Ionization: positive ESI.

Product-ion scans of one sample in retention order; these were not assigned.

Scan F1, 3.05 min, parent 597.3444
Product m/z,INTENSITY
207.0304,0.058
263.0652,0.047
360.0252,0.062
487.5080,0.045
514.1404,0.049
530.6574,0.058
545.2164,0.047
569.7040,0.068
595.3412,0.060
597.3495,1.000

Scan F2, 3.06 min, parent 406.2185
Product m/z,INTENSITY
149.0560,0.076
166.0834,0.113
187.0774,0.068
210.1163,0.071
223.0452,0.076
227.1362,0.068
382.8444,0.089
383.0772,0.084
403.7351,0.097
406.2164,1.000

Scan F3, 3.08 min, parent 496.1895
Product m/z,INTENSITY
107.0527,0.389
190.1280,0.444
245.0832,0.389
297.1537,0.514
343.0427,0.611
350.9610,0.375
376.6951,0.458
423.9597,0.417
493.2413,0.472
494.2657,1.000

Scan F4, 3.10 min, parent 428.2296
Product m/z,INTENSITY
97.0279,0.400
127.0511,0.337
147.0501,0.375
197.0064,0.450
232.0770,0.387
246.0253,0.437
267.0703,0.450
304.9823,0.387
417.7247,0.363
426.2183,1.000

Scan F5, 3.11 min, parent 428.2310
Product m/z,INTENSITY
89.0540,0.065
144.0800,0.069
245.1145,0.087
262.1250,0.100
304.9799,0.077
418.2503,0.081
425.7226,0.104
426.2386,0.077
426.2655,0.081
428.2324,1.000

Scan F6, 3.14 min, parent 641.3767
Product m/z,INTENSITY
319.1616,0.125
353.1923,0.120
478.0572,0.116
478.1378,0.141
543.1343,0.116
570.2225,0.154
580.6594,0.224
602.0215,0.116
639.3068,0.129
641.3681,1.000

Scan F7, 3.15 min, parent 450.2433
Product m/z,INTENSITY
183.1020,0.068
189.0401,0.039
232.1246,0.042
245.0355,0.051
264.0756,0.041
284.0661,0.042
297.8738,0.054
447.7366,0.149
448.2392,0.043
450.2427,1.000

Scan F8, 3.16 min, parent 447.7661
Product m/z,INTENSITY
85.0711,0.821
89.0631,0.692
221.1570,0.795
260.0834,0.923
266.0568,1.000
268.0816,0.769
352.2077,0.718
363.2393,0.744
395.2124,0.795
446.1947,0.692

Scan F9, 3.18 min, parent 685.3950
Product m/z,INTENSITY
231.9457,0.071
256.0834,0.095
275.1178,0.063
318.8793,0.066
337.0982,0.063
397.0909,0.068
417.0233,0.083
622.0226,0.078
683.3898,0.068
685.4003,1.000

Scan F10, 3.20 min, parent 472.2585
Product m/z,INTENSITY
89.0627,0.103
177.1167,0.097
263.1318,0.106
328.2635,0.097
346.1108,0.097
439.7652,0.202
461.2644,0.191
469.2444,0.158
470.2629,0.111
472.2581,1.000

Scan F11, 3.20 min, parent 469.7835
Product m/z,INTENSITY
161.0740,0.481
177.1143,0.416
186.9019,0.429
210.1167,0.455
254.1559,0.650
257.0531,0.506
289.1533,0.637
378.0679,0.416
418.0106,0.442
467.2538,1.000

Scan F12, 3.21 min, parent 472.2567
Product m/z,INTENSITY
133.0988,0.056
144.0804,0.060
182.1047,0.049
254.1388,0.085
304.7076,0.053
426.0162,0.060
448.2876,0.057
469.2504,0.297
469.7480,0.241
472.2537,1.000

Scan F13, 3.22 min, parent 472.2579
Product m/z,INTENSITY
81.0704,0.057
128.0718,0.061
166.0917,0.089
210.1212,0.065
313.0789,0.061
392.1620,0.061
461.2673,0.099
469.2593,0.080
469.7463,0.066
472.2538,1.000

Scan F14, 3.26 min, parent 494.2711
Product m/z,INTENSITY
89.0595,0.093
210.1106,0.060
259.0985,0.080
269.9854,0.062
342.7070,0.060
426.9548,0.062
464.5661,0.067
483.2869,0.123
491.7554,0.114
494.2754,1.000

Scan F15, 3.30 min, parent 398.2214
Product m/z,INTENSITY
110.0265,0.090
131.0075,0.097
190.1531,0.090
244.9283,0.094
290.0529,0.117
303.0880,0.104
322.0572,0.104
355.0917,0.117
377.2594,0.100
398.2195,1.000

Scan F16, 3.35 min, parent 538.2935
Product m/z,INTENSITY
89.0586,0.075
166.0917,0.054
212.0782,0.064
232.1362,0.069
349.0604,0.057
455.1176,0.062
535.2651,0.062
535.7925,0.064
536.3193,0.075
538.2997,1.000

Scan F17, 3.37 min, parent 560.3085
Product m/z,INTENSITY
133.0875,0.091
138.1372,0.071
246.0734,0.073
317.1062,0.071
337.1506,0.091
378.1340,0.071
387.0809,0.073
449.1355,0.071
557.8022,0.073
560.3080,1.000

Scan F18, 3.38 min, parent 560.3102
Product m/z,INTENSITY
133.0857,0.090
195.0938,0.093
244.0991,0.083
274.0980,0.090
276.9184,0.093
351.0114,0.093
505.7978,0.086
557.8217,0.135
558.3561,0.086
560.3107,1.000

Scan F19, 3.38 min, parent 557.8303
Product m/z,INTENSITY
174.0537,0.508
193.8754,0.571
195.1115,0.460
219.1249,0.793
221.0289,0.793
222.9311,0.492
252.9121,0.524
538.8745,0.635
549.3254,0.810
549.8281,1.000

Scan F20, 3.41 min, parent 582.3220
Product m/z,INTENSITY
86.0715,0.099
184.0751,0.112
247.1381,0.097
257.9983,0.117
392.1971,0.097
579.3163,0.122
579.3458,0.122
580.3204,0.094
580.3574,0.148
582.3211,1.000

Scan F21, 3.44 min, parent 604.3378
Product m/z,INTENSITY
144.0773,0.147
239.0299,0.104
246.9872,0.130
249.0322,0.104
266.1677,0.120
273.1384,0.104
404.4891,0.114
433.8286,0.104
559.8215,0.107
604.3344,1.000

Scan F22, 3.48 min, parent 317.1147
Product m/z,INTENSITY
107.0501,0.249
149.0581,0.156
158.9954,0.166
185.0350,0.263
211.0735,0.111
219.0191,0.163
261.1187,0.121
291.0461,0.201
315.1923,0.114
317.1162,1.000

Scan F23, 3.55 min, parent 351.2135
Product m/z,INTENSITY
181.0824,0.052
212.9230,0.046
216.1119,0.046
247.0922,0.073
279.0702,0.041
292.0544,0.049
308.0541,0.050
332.1593,0.049
349.2033,0.247
351.2164,1.000

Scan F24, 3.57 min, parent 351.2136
Product m/z,INTENSITY
155.0001,0.060
184.1366,0.087
191.0245,0.058
240.1121,0.075
247.9249,0.093
259.0898,0.066
274.1170,0.075
349.1693,0.145
349.1943,0.132
351.2151,1.000

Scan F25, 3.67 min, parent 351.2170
Product m/z,INTENSITY
133.0786,0.061
165.1046,0.075
189.0126,0.077
246.1496,0.068
271.1105,0.087
282.0545,0.061
317.1401,0.080
340.0075,0.059
349.2013,0.061
351.2123,1.000

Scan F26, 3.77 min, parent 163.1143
Product m/z,INTENSITY
83.0880,0.263
84.9602,0.305
86.0037,0.242
98.0087,0.242
104.0111,0.358
110.0412,0.274
113.9676,0.305
137.0665,0.337
140.0605,0.453
149.0638,1.000

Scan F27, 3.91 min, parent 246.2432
Product m/z,INTENSITY
88.0724,0.117
106.0912,0.055
123.0832,0.074
135.0088,0.068
143.9976,0.063
150.1493,0.057
201.0139,0.063
224.0838,0.065
229.2375,0.059
246.2444,1.000

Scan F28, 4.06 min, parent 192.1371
Product m/z,INTENSITY
115.9664,0.065
119.0511,0.159
130.9952,0.060
135.0412,0.097
161.0264,0.082
164.9853,0.068
170.0953,0.088
174.0736,0.080
178.0270,0.088
192.1384,1.000

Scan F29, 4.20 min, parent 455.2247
Product m/z,INTENSITY
187.0351,0.090
217.0906,0.128
374.4563,0.087
377.0408,0.084
419.2792,0.099
427.0199,0.110
439.2503,0.087
453.2965,0.084
453.3445,0.096
455.2289,1.000

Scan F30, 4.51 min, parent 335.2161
Product m/z,INTENSITY
206.0839,0.085
254.1407,0.073
259.1225,0.076
286.0807,0.069
300.0577,0.076
317.2080,0.123
331.2120,0.085
333.1534,0.069
333.2043,0.154
335.2166,1.000

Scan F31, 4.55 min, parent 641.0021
Product m/z,INTENSITY
131.0773,0.615
155.0973,0.654
221.0773,0.539
240.0013,0.885
248.0854,0.654
353.1182,0.615
501.4386,0.635
569.4672,0.539
638.4065,0.577
639.0480,1.000

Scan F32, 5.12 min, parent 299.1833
Product m/z,INTENSITY
123.1217,0.089
151.1049,0.068
232.9607,0.066
233.0496,0.089
241.0773,0.061
268.9474,0.054
281.2121,0.108
297.1543,0.078
297.2945,0.108
299.1829,1.000

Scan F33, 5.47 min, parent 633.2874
Product m/z,INTENSITY
109.0685,0.103
156.1394,0.106
162.1081,0.109
208.1034,0.106
272.1562,0.099
276.1415,0.096
325.0107,0.119
349.2144,0.122
461.9997,0.106
633.2845,1.000

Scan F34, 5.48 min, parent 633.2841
Product m/z,INTENSITY
223.1133,0.107
267.0447,0.103
267.1436,0.117
323.2211,0.107
388.9443,0.100
461.3182,0.103
493.5017,0.110
620.8597,0.130
631.4401,0.170
633.2836,1.000

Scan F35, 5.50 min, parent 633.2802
Product m/z,INTENSITY
189.0884,0.093
248.0783,0.109
319.1218,0.161
320.1354,0.177
357.1338,0.135
477.7811,0.090
486.1740,0.106
524.2935,0.096
557.5888,0.103
633.2808,1.000

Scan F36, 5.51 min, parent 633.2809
Product m/z,INTENSITY
123.1171,0.070
147.0996,0.097
221.1391,0.076
320.1363,0.317
450.0929,0.081
462.1797,0.070
468.4245,0.074
569.9896,0.108
631.2485,0.112
633.2874,1.000

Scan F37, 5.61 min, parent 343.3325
Product m/z,INTENSITY
143.0582,0.043
181.0798,0.056
282.2808,1.000
283.2782,0.172
296.0912,0.047
309.2439,0.043
326.3038,0.117
341.2104,0.083
341.2530,0.058
343.3349,0.510

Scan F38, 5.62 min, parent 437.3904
Product m/z,INTENSITY
157.0947,0.536
189.9820,0.095
281.1228,0.078
300.0094,0.082
324.8067,0.082
325.3217,0.078
375.9119,0.108
419.2229,0.085
435.3105,0.154
437.3933,1.000

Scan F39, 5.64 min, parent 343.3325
Product m/z,INTENSITY
135.0555,0.049
149.1274,0.046
282.2816,1.000
283.2853,0.158
303.3481,0.051
323.3389,0.054
326.2985,0.158
327.3048,0.046
331.0121,0.046
343.3339,0.773

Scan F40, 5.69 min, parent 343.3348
Product m/z,INTENSITY
185.0949,0.074
282.2792,1.000
286.9746,0.071
316.1887,0.071
326.3039,0.239
327.0466,0.086
341.1225,0.074
341.2075,0.261
341.2577,0.089
341.2846,0.077

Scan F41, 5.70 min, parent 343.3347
Product m/z,INTENSITY
87.0409,0.055
150.9410,0.068
282.2795,1.000
311.9208,0.084
323.1933,0.066
326.3112,0.176
327.2965,0.071
335.1242,0.071
340.1730,0.063
343.3316,0.548

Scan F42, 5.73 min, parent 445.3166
Product m/z,INTENSITY
242.1983,0.115
276.9983,0.121
373.7190,0.105
386.8480,0.080
401.1691,0.360
419.1826,0.433
436.7176,0.118
437.1898,0.312
442.2008,0.124
445.3130,1.000

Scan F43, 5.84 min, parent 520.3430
Product m/z,INTENSITY
184.0726,0.117
266.2096,0.088
321.1273,0.083
388.9610,0.078
457.0838,0.081
468.1565,0.090
499.1654,0.078
502.3341,0.095
517.4064,0.100
520.3453,1.000

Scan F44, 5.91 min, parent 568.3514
Product m/z,INTENSITY
177.1071,0.093
178.9454,0.102
249.0907,0.096
307.2646,0.155
363.0335,0.099
368.9936,0.112
492.6730,0.099
515.0684,0.096
565.4118,0.127
568.3532,1.000

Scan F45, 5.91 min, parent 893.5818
Product m/z,INTENSITY
190.0518,0.038
297.1266,0.060
566.1113,0.050
633.4235,0.041
717.4551,0.037
744.5519,0.041
799.0164,0.037
814.8206,0.050
849.0096,0.047
893.5837,1.000

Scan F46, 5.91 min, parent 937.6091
Product m/z,INTENSITY
89.0599,0.064
163.1457,0.062
296.0469,0.051
387.0857,0.071
407.0850,0.045
483.1744,0.054
603.2601,0.049
669.1843,0.060
934.6702,0.073
937.6164,1.000

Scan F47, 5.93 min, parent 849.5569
Product m/z,INTENSITY
133.0852,0.039
161.0957,0.037
289.1795,0.037
495.2172,0.040
579.2618,0.038
665.5186,0.045
686.8848,0.040
783.0559,0.048
824.3961,0.038
849.5533,1.000

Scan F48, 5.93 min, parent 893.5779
Product m/z,INTENSITY
115.0754,0.060
189.1346,0.055
211.0720,0.051
226.8939,0.051
307.2494,0.079
325.3483,0.055
409.0798,0.056
492.9184,0.051
881.4606,0.062
893.5806,1.000

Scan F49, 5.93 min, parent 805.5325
Product m/z,INTENSITY
196.9554,0.051
302.0599,0.070
311.2185,0.072
444.2082,0.070
449.2771,0.062
505.1019,0.087
541.4236,0.070
588.6955,0.053
612.3267,0.057
805.5267,1.000

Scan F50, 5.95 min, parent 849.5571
Product m/z,INTENSITY
185.0720,0.051
212.9115,0.051
229.0679,0.105
279.0520,0.054
297.1916,0.065
325.1125,0.076
379.1091,0.051
418.4469,0.058
736.4459,0.065
849.5591,1.000

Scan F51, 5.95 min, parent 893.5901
Product m/z,INTENSITY
175.1079,0.053
236.1255,0.053
256.9888,0.083
419.1728,0.058
623.0255,0.102
762.4125,0.086
784.2579,0.081
805.8392,0.056
890.5760,0.065
893.5803,1.000

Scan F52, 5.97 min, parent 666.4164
Product m/z,INTENSITY
133.0915,0.097
134.0874,0.100
244.1525,0.124
267.1419,0.097
316.9940,0.097
451.1922,0.148
611.2178,0.121
663.9360,0.157
664.4589,0.157
666.4163,1.000

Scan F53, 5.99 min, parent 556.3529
Product m/z,INTENSITY
117.0914,0.074
133.0899,0.083
177.1124,0.141
199.1288,0.067
243.0368,0.078
495.1273,0.076
537.3306,0.076
539.5992,0.074
554.3611,0.105
556.3509,1.000

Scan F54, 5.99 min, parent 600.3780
Product m/z,INTENSITY
98.1026,0.095
124.0806,0.106
133.0851,0.182
177.1145,0.170
240.9818,0.117
420.0843,0.106
500.6564,0.101
597.3634,0.129
598.8613,0.134
600.3788,1.000

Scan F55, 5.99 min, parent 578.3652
Product m/z,INTENSITY
89.0604,0.155
102.0585,0.083
113.1338,0.080
199.1278,0.080
254.1438,0.094
328.8513,0.100
451.1937,0.089
489.2081,0.097
567.3773,0.119
578.3636,1.000

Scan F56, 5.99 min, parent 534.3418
Product m/z,INTENSITY
151.0748,0.651
155.1044,0.651
166.0863,0.556
199.1317,0.540
217.1241,0.587
265.1676,0.746
319.0252,0.556
378.3531,1.000
433.1895,0.508
448.9315,0.508

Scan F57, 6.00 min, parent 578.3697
Product m/z,INTENSITY
113.1310,0.389
133.0854,0.896
178.1128,0.389
221.1366,0.364
232.1279,0.351
308.2000,0.338
511.1531,0.441
556.5524,0.364
575.3910,0.376
576.3934,1.000

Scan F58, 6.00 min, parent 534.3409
Product m/z,INTENSITY
170.0646,0.110
177.1114,0.183
199.1231,0.186
210.1114,0.103
307.0462,0.113
417.7411,0.150
531.3225,0.166
531.3594,0.166
532.3627,0.106
534.3370,1.000

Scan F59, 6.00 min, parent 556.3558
Product m/z,INTENSITY
85.1004,0.102
124.0807,0.073
155.1032,0.084
221.1399,0.125
265.1658,0.071
386.0361,0.082
433.1916,0.087
511.1087,0.073
528.2607,0.075
556.3497,1.000

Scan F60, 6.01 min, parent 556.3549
Product m/z,INTENSITY
89.0613,0.089
139.0344,0.050
396.2133,0.052
407.6558,0.050
493.6701,0.051
525.5495,0.058
545.3623,0.069
554.3765,0.145
554.8420,0.054
556.3481,1.000

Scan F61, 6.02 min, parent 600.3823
Product m/z,INTENSITY
89.0597,0.077
133.0844,0.077
177.1151,0.117
337.2078,0.082
420.2368,0.093
449.7912,0.112
555.2751,0.088
564.3353,0.104
597.3295,0.120
600.3758,1.000

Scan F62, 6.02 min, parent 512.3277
Product m/z,INTENSITY
83.0171,0.094
89.0621,0.103
111.1175,0.079
155.1018,0.072
177.1099,0.142
353.2255,0.067
449.1289,0.084
452.9850,0.111
489.2139,0.079
512.3236,1.000

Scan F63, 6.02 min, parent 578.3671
Product m/z,INTENSITY
81.0700,0.062
175.0728,0.068
177.1000,0.071
295.1191,0.073
368.3466,0.075
376.6743,0.066
552.2024,0.064
576.2601,0.079
576.3701,0.082
578.3624,1.000

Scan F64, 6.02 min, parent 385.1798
Product m/z,INTENSITY
113.0705,0.124
127.0570,0.071
131.0813,0.152
175.1477,0.071
200.2079,0.071
222.8980,0.073
271.1562,0.076
343.1979,0.078
369.3047,0.094
385.1788,1.000

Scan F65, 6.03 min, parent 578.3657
Product m/z,INTENSITY
99.1228,0.093
124.0865,0.093
208.1280,0.118
258.2518,0.075
276.9986,0.093
532.1848,0.090
540.0024,0.103
575.3493,0.231
576.3854,0.108
578.3668,1.000

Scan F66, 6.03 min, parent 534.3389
Product m/z,INTENSITY
85.1025,0.107
89.0578,0.187
90.0633,0.056
173.0658,0.067
486.0109,0.061
523.3427,0.105
531.3284,0.085
531.8578,0.101
532.2701,0.060
534.3346,1.000

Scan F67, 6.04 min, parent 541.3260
Product m/z,INTENSITY
133.0900,0.128
207.0971,0.095
227.2000,0.481
318.1037,0.095
353.1988,0.101
385.1630,0.095
399.0575,0.092
532.3772,0.101
539.3213,0.116
541.3312,1.000

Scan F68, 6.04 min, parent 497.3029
Product m/z,INTENSITY
148.0483,0.105
212.0900,0.111
227.2018,0.348
228.2146,0.229
433.1942,0.128
451.2019,0.121
479.1949,0.115
494.8091,0.115
495.0082,0.125
497.3015,1.000

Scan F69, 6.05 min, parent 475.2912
Product m/z,INTENSITY
83.0849,0.064
133.0924,0.066
185.0174,0.064
227.2024,0.321
276.1501,0.089
276.3135,0.084
401.1913,0.084
449.1654,0.084
454.1668,0.080
475.2890,1.000

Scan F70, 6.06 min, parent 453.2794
Product m/z,INTENSITY
85.1012,0.110
117.0899,0.184
133.0870,0.131
151.1544,0.110
175.1134,0.103
242.1405,0.106
318.0995,0.117
395.2243,0.103
450.2710,0.188
453.2810,1.000

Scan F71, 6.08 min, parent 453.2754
Product m/z,INTENSITY
174.1235,0.089
221.1393,0.142
227.1970,0.179
265.1656,0.089
315.1575,0.126
326.9131,0.103
338.0695,0.093
433.1962,0.119
451.2713,0.172
453.2757,1.000

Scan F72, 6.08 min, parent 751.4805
Product m/z,INTENSITY
91.0533,0.029
249.0643,0.031
368.2260,0.031
551.3138,0.059
576.4373,0.037
636.7581,0.037
704.5143,0.040
746.3657,0.035
749.4864,0.036
751.4850,1.000

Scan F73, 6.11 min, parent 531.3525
Product m/z,INTENSITY
89.0597,0.029
152.9904,0.032
171.1064,0.029
322.0750,0.029
417.3900,0.029
427.2108,0.033
527.9946,0.033
529.3145,0.038
529.3494,0.106
531.3502,1.000

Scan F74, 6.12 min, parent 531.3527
Product m/z,INTENSITY
89.0598,0.032
125.0973,0.028
155.1000,0.030
186.0914,0.029
227.1194,0.035
338.2417,0.031
501.6968,0.033
513.3207,0.034
529.3713,0.055
531.3506,1.000

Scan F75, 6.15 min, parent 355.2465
Product m/z,INTENSITY
120.1018,0.078
145.0937,0.066
193.0813,0.084
225.1124,0.084
255.1230,0.054
283.2675,0.084
296.0515,0.102
313.3004,0.063
323.8823,0.066
355.2474,1.000

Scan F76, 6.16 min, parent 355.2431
Product m/z,INTENSITY
93.0378,0.088
173.0126,0.057
310.9945,0.085
312.0169,0.080
331.3087,0.102
335.2326,0.080
351.3177,0.055
353.2023,0.070
353.2756,0.060
355.2435,1.000

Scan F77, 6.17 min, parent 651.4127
Product m/z,INTENSITY
113.0579,0.069
133.0854,0.059
300.1954,0.052
640.4185,0.075
647.3998,0.056
648.9196,0.074
648.9621,0.091
649.4415,0.193
649.5047,0.087
651.4148,1.000

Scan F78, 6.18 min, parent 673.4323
Product m/z,INTENSITY
89.0583,0.079
124.0784,0.050
133.0827,0.069
177.0885,0.052
290.8893,0.071
338.9279,0.062
351.2186,0.058
670.9559,0.071
671.9310,0.056
673.4225,1.000

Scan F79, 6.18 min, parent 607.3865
Product m/z,INTENSITY
89.0569,0.099
133.0826,0.099
177.1150,0.112
265.1758,0.112
279.0132,0.089
509.2929,0.087
604.3689,0.164
604.9037,0.174
605.4221,0.585
607.3910,1.000

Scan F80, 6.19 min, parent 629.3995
Product m/z,INTENSITY
89.0604,0.093
111.0745,0.048
133.0869,0.049
155.0979,0.052
177.1127,0.129
287.1767,0.056
626.9246,0.042
627.4222,0.103
627.4624,0.081
629.3978,1.000

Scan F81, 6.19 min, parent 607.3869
Product m/z,INTENSITY
133.0851,0.116
146.1014,0.080
153.0927,0.068
155.0005,0.052
271.2709,0.053
317.2270,0.052
604.9083,0.069
605.3538,0.052
605.4183,0.209
607.3835,1.000

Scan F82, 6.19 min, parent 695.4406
Product m/z,INTENSITY
133.0842,0.147
155.1001,0.104
177.1137,0.063
189.0087,0.067
221.1385,0.090
324.1817,0.061
611.3415,0.063
692.9532,0.308
693.4750,0.383
695.4378,1.000

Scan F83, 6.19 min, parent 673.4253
Product m/z,INTENSITY
115.0769,0.039
124.0774,0.043
133.0870,0.093
177.1088,0.080
221.1400,0.043
463.3203,0.045
670.9490,0.145
671.4258,0.059
671.4932,0.059
673.4280,1.000

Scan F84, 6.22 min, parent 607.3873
Product m/z,INTENSITY
85.1012,0.048
89.0613,0.039
133.0838,0.043
155.1031,0.038
177.1109,0.064
221.1389,0.043
604.3836,0.059
604.8758,0.064
605.4263,0.091
607.3861,1.000

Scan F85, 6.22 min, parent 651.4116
Product m/z,INTENSITY
89.0556,0.037
133.0876,0.043
221.1408,0.064
311.2148,0.037
640.4186,0.115
643.9984,0.037
648.4034,0.086
648.9291,0.098
649.4456,0.311
651.4123,1.000

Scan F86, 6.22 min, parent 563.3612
Product m/z,INTENSITY
89.0583,0.039
133.0865,0.037
177.1078,0.044
199.1166,0.043
210.1213,0.028
221.1456,0.035
560.8481,0.049
561.3335,0.046
561.3884,0.118
563.3608,1.000

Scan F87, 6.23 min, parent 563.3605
Product m/z,INTENSITY
89.0631,0.046
113.1306,0.060
117.0893,0.047
155.1011,0.060
221.1357,0.043
560.3472,0.091
560.8400,0.049
561.3460,0.103
561.3950,0.146
563.3583,1.000

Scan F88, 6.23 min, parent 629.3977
Product m/z,INTENSITY
85.0992,0.034
89.0610,0.070
124.0859,0.048
133.0855,0.062
177.1140,0.095
221.1381,0.103
626.3881,0.048
626.9171,0.156
627.4266,0.046
629.3986,1.000

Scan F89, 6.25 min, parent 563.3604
Product m/z,INTENSITY
89.0595,0.061
133.0842,0.030
177.1136,0.076
439.2498,0.027
543.4117,0.024
552.8750,0.037
560.3646,0.034
560.8549,0.048
561.3948,0.125
563.3607,1.000

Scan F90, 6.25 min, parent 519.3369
Product m/z,INTENSITY
133.0870,0.112
155.0987,0.078
177.1082,0.079
221.1389,0.074
494.2814,0.072
516.3210,0.101
516.8289,0.085
516.8661,0.066
517.3656,0.096
519.3308,1.000

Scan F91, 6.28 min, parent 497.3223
Product m/z,INTENSITY
89.0581,0.048
133.0890,0.094
199.1257,0.043
212.1393,0.037
221.1420,0.064
486.3326,0.042
494.3133,0.131
494.8139,0.046
495.3133,0.042
497.3197,1.000

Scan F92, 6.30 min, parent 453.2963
Product m/z,INTENSITY
130.0982,0.049
133.0860,0.098
134.0883,0.069
177.1105,0.069
181.0374,0.049
199.1271,0.109
232.1327,0.089
450.7885,0.106
451.2861,0.063
453.2927,1.000

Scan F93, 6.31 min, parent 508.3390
Product m/z,INTENSITY
83.0819,0.353
89.0581,0.412
133.0848,0.706
166.0932,0.464
221.1506,0.346
232.1317,0.451
417.2346,0.307
483.2892,0.418
506.7348,0.248
508.3392,1.000

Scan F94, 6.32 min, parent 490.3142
Product m/z,INTENSITY
89.0610,0.082
177.1063,0.072
232.1235,0.047
272.6982,0.054
276.1754,0.048
479.3144,0.049
487.3067,0.155
487.3649,0.273
487.8061,0.091
490.3108,1.000

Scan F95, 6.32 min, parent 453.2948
Product m/z,INTENSITY
89.0603,0.058
131.0689,0.042
133.0853,0.103
177.1100,0.104
178.1129,0.047
208.9865,0.036
301.2233,0.043
310.3181,0.032
450.7844,0.122
453.2935,1.000

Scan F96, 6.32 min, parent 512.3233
Product m/z,INTENSITY
133.0908,0.062
166.0891,0.070
170.1968,0.047
177.1205,0.048
188.1024,0.047
277.0971,0.051
310.3126,0.048
384.7296,0.053
509.3224,0.158
512.3247,1.000

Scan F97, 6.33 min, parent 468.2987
Product m/z,INTENSITY
89.0581,0.042
188.1011,0.030
199.1271,0.031
272.1982,0.025
373.2142,0.027
457.3164,0.031
465.2907,0.091
465.7955,0.051
466.4152,0.029
468.2979,1.000

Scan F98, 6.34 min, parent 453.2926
Product m/z,INTENSITY
89.0607,0.082
133.0800,0.045
177.1136,0.066
178.1172,0.058
265.1669,0.033
329.1855,0.041
410.0417,0.033
450.7901,0.086
451.7864,0.033
453.2926,1.000

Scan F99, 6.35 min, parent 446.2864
Product m/z,INTENSITY
89.0611,0.041
133.0882,0.073
198.8371,0.030
326.3180,0.027
443.2837,0.033
443.3384,0.129
443.7864,0.036
444.2830,0.035
444.3407,0.104
446.2839,1.000

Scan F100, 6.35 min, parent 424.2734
Product m/z,INTENSITY
89.0584,0.036
102.0655,0.031
133.0845,0.033
177.1120,0.052
232.1345,0.023
239.1516,0.030
272.1892,0.031
377.1904,0.023
421.7661,0.197
424.2722,1.000

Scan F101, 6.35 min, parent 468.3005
Product m/z,INTENSITY
133.0844,0.175
144.0780,0.046
177.1123,0.069
210.1198,0.060
233.0714,0.051
411.2923,0.055
465.2917,0.095
465.4256,0.044
465.7989,0.095
468.2994,1.000

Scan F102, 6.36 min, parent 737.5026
Product m/z,INTENSITY
737.0042,0.005
737.5017,1.000

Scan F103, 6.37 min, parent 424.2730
Product m/z,INTENSITY
89.0612,0.056
133.0841,0.091
146.0936,0.036
155.1026,0.036
177.1145,0.039
221.1400,0.027
318.2225,0.034
329.6853,0.026
421.7725,0.045
424.2735,1.000

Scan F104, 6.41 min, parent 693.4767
Product m/z,INTENSITY
693.4752,1.000

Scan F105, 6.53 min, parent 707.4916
Product m/z,INTENSITY
707.3921,0.012
707.4917,1.000

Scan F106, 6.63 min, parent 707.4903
Product m/z,INTENSITY
707.4915,1.000

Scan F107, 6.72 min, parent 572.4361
Product m/z,INTENSITY
133.0865,0.155
371.2271,0.127
388.2837,1.000
388.7870,0.527
389.2854,0.261
397.2910,0.153
407.2535,0.138
553.4382,0.092
570.4524,0.213
572.4407,0.648

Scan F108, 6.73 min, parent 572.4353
Product m/z,INTENSITY
133.0881,0.211
371.2330,0.110
379.2823,0.091
388.2831,1.000
388.7870,0.432
389.2839,0.165
553.4315,0.203
570.3624,0.178
570.4523,0.258
572.4375,0.652

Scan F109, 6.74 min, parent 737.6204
Product m/z,INTENSITY
114.0523,0.050
131.0815,0.318
369.3119,1.000
370.3147,0.237
371.3197,0.037
391.2974,0.039
735.4913,0.169

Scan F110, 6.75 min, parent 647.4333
Product m/z,INTENSITY
176.9279,0.098
271.2078,0.082
276.0367,0.098
376.1022,0.116
391.3029,0.134
402.7243,0.073
444.2354,0.101
644.0121,0.079
645.4507,0.128
647.4332,1.000

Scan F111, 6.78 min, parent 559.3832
Product m/z,INTENSITY
153.0924,0.045
177.1150,0.060
179.1134,0.056
259.1205,0.045
299.0494,0.048
413.2141,0.052
448.0129,0.054
488.8885,0.050
556.3917,0.054
559.3771,1.000

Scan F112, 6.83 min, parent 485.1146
Product m/z,INTENSITY
243.0498,0.208
245.0720,0.208
283.1745,0.358
299.1631,0.250
310.8818,0.208
466.3886,0.275
482.3127,0.508
482.8153,0.342
483.3247,0.358
485.1125,1.000

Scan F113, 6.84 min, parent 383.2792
Product m/z,INTENSITY
213.1684,0.075
265.0995,0.069
299.2466,0.075
305.1335,0.053
316.0979,0.059
350.3681,0.053
358.9905,0.053
381.2787,0.059
381.3254,0.116
383.2769,1.000

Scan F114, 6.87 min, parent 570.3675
Product m/z,INTENSITY
111.1159,0.066
301.1424,0.069
305.1353,0.066
347.1162,0.091
360.0986,0.063
372.2458,0.063
399.3508,0.066
415.4989,0.073
483.0433,0.076
570.3694,1.000

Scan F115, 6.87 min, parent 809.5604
Product m/z,INTENSITY
171.1141,0.057
222.0500,0.115
234.1262,0.057
324.1990,0.066
388.2294,0.075
516.2758,0.059
640.9558,0.053
765.0069,0.051
784.8839,0.053
809.5601,1.000

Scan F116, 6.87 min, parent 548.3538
Product m/z,INTENSITY
99.1170,0.081
102.0673,0.090
393.3459,0.123
437.7769,0.106
523.2726,0.084
545.3365,0.112
545.3978,0.230
546.0145,0.084
546.4038,0.081
548.3539,1.000

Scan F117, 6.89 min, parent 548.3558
Product m/z,INTENSITY
143.1098,0.051
152.9468,0.044
375.1973,0.051
447.7530,0.054
530.3582,0.056
537.8712,0.073
545.3641,0.131
545.4117,0.075
546.4025,0.126
548.3541,1.000

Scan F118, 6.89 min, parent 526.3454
Product m/z,INTENSITY
133.0809,0.084
177.1122,0.060
249.1837,0.060
310.3170,0.111
353.2725,0.058
373.0089,0.058
519.1091,0.069
521.6133,0.062
524.3661,0.068
526.3395,1.000
